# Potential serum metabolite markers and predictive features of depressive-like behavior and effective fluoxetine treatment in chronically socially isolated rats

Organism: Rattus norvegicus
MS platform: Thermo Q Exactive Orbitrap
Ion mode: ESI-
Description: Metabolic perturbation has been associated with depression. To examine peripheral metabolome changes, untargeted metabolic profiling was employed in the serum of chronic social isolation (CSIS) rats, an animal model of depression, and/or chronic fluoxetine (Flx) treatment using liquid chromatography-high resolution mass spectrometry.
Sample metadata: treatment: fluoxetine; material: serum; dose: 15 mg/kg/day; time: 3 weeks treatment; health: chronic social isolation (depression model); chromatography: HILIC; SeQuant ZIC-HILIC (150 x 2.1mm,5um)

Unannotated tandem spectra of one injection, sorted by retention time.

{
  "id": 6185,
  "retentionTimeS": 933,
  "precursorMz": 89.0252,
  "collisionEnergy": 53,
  "productMz": [89.025, 71.014, 87.009],
  "RelativeIntensity": [100, 3, 2]
}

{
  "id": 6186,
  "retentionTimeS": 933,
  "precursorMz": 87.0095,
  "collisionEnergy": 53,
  "productMz": [87.009, 68.422, 83.590, 55.624, 50.224, 53.687],
  "RelativeIntensity": [100, 18, 18, 16, 15, 15]
}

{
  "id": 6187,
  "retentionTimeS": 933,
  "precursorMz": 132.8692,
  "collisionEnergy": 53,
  "productMz": [132.869, 130.106, 91.974, 62.025, 55.944],
  "RelativeIntensity": [100, 9, 8, 7, 7]
}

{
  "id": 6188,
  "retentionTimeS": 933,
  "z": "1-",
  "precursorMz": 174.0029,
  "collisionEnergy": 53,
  "productMz": [61.988, 150.387, 74.907, 70.194, 115.729, 130.175, 54.492, 105.501, 51.597, 70.618, 51.720, 64.494, 50.493, 52.553],
  "RelativeIntensity": [100, 5, 4, 4, 4, 4, 4, 4, 4, 4, 4, 4, 4, 3]
}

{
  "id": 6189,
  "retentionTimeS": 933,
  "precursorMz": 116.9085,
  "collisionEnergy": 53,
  "productMz": [99.927, 71.050, 93.136, 56.116, 52.291],
  "RelativeIntensity": [100, 33, 26, 24, 22]
}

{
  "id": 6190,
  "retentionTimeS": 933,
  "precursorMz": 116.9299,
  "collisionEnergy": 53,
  "productMz": [99.927, 116.930, 71.050, 73.030, 109.844, 92.066, 81.018],
  "RelativeIntensity": [100, 72, 37, 29, 27, 26, 26]
}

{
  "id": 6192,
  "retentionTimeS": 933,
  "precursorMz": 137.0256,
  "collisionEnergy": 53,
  "productMz": [93.035, 80.388, 55.579, 60.432, 80.120, 56.420, 66.175],
  "RelativeIntensity": [100, 21, 19, 18, 16, 15, 15]
}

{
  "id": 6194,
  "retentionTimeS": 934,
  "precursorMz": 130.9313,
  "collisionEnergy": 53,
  "productMz": [102.990, 74.994, 85.066, 75.231, 65.351],
  "RelativeIntensity": [100, 29, 28, 25, 25]
}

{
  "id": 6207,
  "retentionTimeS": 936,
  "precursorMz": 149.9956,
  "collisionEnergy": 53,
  "productMz": [149.995, 106.006, 97.329, 123.388, 104.709, 60.114, 52.873],
  "RelativeIntensity": [100, 92, 67, 63, 55, 52, 42]
}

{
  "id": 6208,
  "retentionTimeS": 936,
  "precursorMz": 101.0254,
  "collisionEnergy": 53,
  "productMz": [88.072, 53.544, 85.614, 59.259, 70.964, 59.014, 54.172],
  "RelativeIntensity": [100, 98, 98, 95, 89, 84, 80]
}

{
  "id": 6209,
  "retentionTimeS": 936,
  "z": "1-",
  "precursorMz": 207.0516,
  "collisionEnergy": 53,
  "productMz": [66.537, 67.731, 100.349, 77.501, 97.209, 73.821, 59.019, 73.161, 52.032, 50.196],
  "RelativeIntensity": [100, 84, 83, 83, 80, 78, 75, 74, 69, 65]
}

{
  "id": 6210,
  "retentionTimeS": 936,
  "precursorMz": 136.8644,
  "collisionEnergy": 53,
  "productMz": [136.864, 93.035, 98.654, 106.914, 96.360, 52.137, 66.361, 50.587, 69.354, 51.468, 51.790, 50.674, 51.748],
  "RelativeIntensity": [100, 79, 26, 21, 20, 19, 19, 18, 17, 16, 16, 16, 15]
}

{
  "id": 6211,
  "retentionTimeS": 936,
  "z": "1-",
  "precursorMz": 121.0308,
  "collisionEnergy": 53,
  "productMz": [121.031, 118.009, 80.730, 55.246, 59.498],
  "RelativeIntensity": [100, 18, 14, 12, 12]
}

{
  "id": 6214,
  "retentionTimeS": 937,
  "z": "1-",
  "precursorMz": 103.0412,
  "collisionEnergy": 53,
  "productMz": [59.014, 68.364, 53.757, 59.644, 53.920],
  "RelativeIntensity": [100, 83, 75, 74, 60]
}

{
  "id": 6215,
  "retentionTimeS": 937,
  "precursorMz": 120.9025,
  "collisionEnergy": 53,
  "productMz": [59.354, 61.629, 100.323],
  "RelativeIntensity": [100, 98, 98]
}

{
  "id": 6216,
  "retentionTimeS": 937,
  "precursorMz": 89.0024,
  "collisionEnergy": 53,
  "productMz": [71.014, 87.009],
  "RelativeIntensity": [100, 67]
}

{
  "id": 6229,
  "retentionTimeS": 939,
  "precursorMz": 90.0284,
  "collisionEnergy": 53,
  "productMz": [90.028, 72.017, 70.363, 81.960, 85.513, 71.190],
  "RelativeIntensity": [100, 5, 5, 5, 4, 4]
}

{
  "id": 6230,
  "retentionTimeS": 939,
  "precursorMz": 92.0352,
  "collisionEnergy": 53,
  "productMz": [92.035, 60.849, 61.868, 83.271, 65.462, 66.683],
  "RelativeIntensity": [100, 4, 4, 4, 4, 4]
}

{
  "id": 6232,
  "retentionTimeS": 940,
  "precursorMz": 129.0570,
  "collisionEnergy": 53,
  "productMz": [129.057, 84.944, 90.447],
  "RelativeIntensity": [100, 86, 76]
}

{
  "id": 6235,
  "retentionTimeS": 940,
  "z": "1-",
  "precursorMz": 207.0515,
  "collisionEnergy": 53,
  "productMz": [178.854, 147.895, 100.789, 82.704],
  "RelativeIntensity": [100, 86, 84, 83]
}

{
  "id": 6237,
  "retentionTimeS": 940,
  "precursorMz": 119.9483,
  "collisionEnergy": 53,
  "productMz": [61.988, 80.393, 81.936, 81.384, 65.812, 69.806, 92.630, 52.820],
  "RelativeIntensity": [100, 16, 15, 14, 14, 14, 13, 13]
}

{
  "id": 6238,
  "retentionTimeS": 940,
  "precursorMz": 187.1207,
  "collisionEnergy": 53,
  "productMz": [145.100, 176.024, 111.980, 71.931],
  "RelativeIntensity": [100, 25, 24, 19]
}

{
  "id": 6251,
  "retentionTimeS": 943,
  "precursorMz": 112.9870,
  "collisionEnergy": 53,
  "productMz": [68.996, 85.030, 112.987, 61.852, 63.214, 68.299, 55.622],
  "RelativeIntensity": [100, 7, 5, 4, 4, 4, 3]
}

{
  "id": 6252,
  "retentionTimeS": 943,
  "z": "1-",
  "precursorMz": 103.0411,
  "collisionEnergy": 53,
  "productMz": [59.014, 103.041, 73.030, 57.034, 58.903],
  "RelativeIntensity": [100, 68, 62, 59, 22]
}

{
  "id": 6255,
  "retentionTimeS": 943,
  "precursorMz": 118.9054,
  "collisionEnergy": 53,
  "productMz": [83.217, 65.318, 84.483, 99.936, 54.481, 81.500, 78.898, 65.729, 56.354],
  "RelativeIntensity": [100, 83, 80, 78, 77, 75, 73, 73, 68]
}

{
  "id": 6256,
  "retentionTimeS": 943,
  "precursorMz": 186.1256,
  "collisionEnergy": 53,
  "productMz": [168.116, 186.127, 59.696, 61.997, 55.588],
  "RelativeIntensity": [100, 68, 44, 43, 40]
}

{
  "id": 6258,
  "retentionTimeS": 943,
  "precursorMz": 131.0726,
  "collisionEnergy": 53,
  "productMz": [102.990, 74.994, 85.067, 58.896],
  "RelativeIntensity": [100, 71, 61, 48]
}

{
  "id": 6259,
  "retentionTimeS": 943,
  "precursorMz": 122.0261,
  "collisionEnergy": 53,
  "productMz": [94.031, 61.988, 122.026, 66.035, 91.975, 120.135],
  "RelativeIntensity": [100, 76, 47, 40, 37, 35]
}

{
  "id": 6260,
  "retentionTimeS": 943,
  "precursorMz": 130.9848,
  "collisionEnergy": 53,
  "productMz": [85.066, 74.994, 102.990, 95.869, 79.054, 80.045],
  "RelativeIntensity": [100, 97, 91, 48, 47, 43]
}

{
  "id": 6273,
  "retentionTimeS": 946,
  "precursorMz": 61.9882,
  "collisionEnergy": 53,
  "productMz": [61.988],
  "RelativeIntensity": [100]
}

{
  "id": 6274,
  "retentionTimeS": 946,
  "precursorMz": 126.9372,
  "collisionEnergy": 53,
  "productMz": [82.947, 58.146, 71.791, 50.825, 51.567],
  "RelativeIntensity": [100, 30, 28, 25, 24]
}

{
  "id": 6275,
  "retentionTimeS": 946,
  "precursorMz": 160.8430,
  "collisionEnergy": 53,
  "productMz": [160.843, 104.987, 85.030, 73.030, 59.014, 71.014, 132.983],
  "RelativeIntensity": [100, 7, 6, 6, 5, 4, 4]
}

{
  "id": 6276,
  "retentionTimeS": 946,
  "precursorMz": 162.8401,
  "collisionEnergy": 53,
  "productMz": [162.840, 151.271, 100.057, 64.076],
  "RelativeIntensity": [100, 3, 3, 3]
}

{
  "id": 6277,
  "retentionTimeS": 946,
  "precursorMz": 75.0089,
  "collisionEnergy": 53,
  "productMz": [75.009, 57.766, 59.785, 66.239, 54.303, 57.791],
  "RelativeIntensity": [100, 8, 7, 7, 7, 7]
}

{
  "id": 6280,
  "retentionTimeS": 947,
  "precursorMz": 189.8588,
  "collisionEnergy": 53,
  "productMz": [61.988, 143.866, 161.877, 137.776, 57.333, 54.620, 50.259],
  "RelativeIntensity": [100, 79, 56, 12, 9, 9, 8]
}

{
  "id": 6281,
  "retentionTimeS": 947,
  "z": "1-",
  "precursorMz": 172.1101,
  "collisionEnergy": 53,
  "productMz": [172.110, 99.927, 165.793, 91.478, 153.431, 67.462, 55.524],
  "RelativeIntensity": [100, 64, 47, 45, 42, 41, 41]
}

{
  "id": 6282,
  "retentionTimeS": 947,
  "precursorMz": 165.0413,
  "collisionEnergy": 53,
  "productMz": [96.961, 136.941, 86.087, 72.965, 113.011],
  "RelativeIntensity": [100, 86, 35, 29, 28]
}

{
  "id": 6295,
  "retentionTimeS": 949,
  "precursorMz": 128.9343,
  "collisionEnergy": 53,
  "productMz": [84.944, 70.160, 65.744],
  "RelativeIntensity": [100, 43, 42]
}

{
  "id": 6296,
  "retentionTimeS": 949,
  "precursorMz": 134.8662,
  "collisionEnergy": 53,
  "productMz": [134.867, 75.009, 91.972],
  "RelativeIntensity": [100, 17, 13]
}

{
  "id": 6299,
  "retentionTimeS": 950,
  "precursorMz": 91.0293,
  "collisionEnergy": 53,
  "productMz": [91.029, 71.487, 88.353, 71.146, 52.422, 87.480, 67.397],
  "RelativeIntensity": [100, 42, 37, 36, 36, 36, 32]
}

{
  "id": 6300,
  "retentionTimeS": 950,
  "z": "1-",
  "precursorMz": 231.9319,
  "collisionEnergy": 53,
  "productMz": [99.927, 143.755, 83.824, 58.913, 52.612],
  "RelativeIntensity": [100, 45, 42, 40, 37]
}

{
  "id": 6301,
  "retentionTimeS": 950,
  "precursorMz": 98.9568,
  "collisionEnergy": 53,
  "productMz": [98.957, 81.954, 50.986],
  "RelativeIntensity": [100, 31, 3]
}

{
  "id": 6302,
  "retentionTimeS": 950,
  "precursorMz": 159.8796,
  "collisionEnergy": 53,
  "productMz": [141.869, 159.880, 131.986, 103.991],
  "RelativeIntensity": [100, 73, 52, 35]
}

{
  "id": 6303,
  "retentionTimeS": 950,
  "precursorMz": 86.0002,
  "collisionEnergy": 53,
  "productMz": [86.000, 62.164, 64.143, 76.617, 62.799],
  "RelativeIntensity": [100, 31, 29, 29, 29]
}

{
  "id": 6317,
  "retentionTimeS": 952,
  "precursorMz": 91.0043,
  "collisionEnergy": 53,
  "productMz": [80.153, 75.600, 53.298, 54.501, 56.742],
  "RelativeIntensity": [100, 96, 95, 85, 83]
}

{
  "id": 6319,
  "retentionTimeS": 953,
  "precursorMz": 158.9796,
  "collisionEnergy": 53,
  "productMz": [102.990, 130.985, 71.095],
  "RelativeIntensity": [100, 73, 8]
}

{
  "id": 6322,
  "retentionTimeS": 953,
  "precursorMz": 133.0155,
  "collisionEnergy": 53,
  "productMz": [115.005, 71.014, 65.956, 57.078],
  "RelativeIntensity": [100, 62, 39, 36]
}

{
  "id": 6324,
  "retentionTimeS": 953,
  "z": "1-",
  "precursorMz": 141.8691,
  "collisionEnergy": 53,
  "productMz": [60.129, 75.384, 54.222],
  "RelativeIntensity": [100, 82, 78]
}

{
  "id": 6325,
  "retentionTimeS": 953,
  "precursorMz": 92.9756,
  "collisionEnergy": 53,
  "productMz": [55.181, 82.899],
  "RelativeIntensity": [100, 97]
}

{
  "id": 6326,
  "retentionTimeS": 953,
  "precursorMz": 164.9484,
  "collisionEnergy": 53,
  "productMz": [96.961, 136.941, 161.942],
  "RelativeIntensity": [100, 39, 28]
}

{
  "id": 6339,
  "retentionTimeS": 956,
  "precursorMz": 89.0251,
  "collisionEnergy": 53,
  "productMz": [89.025, 71.014, 87.009],
  "RelativeIntensity": [100, 3, 2]
}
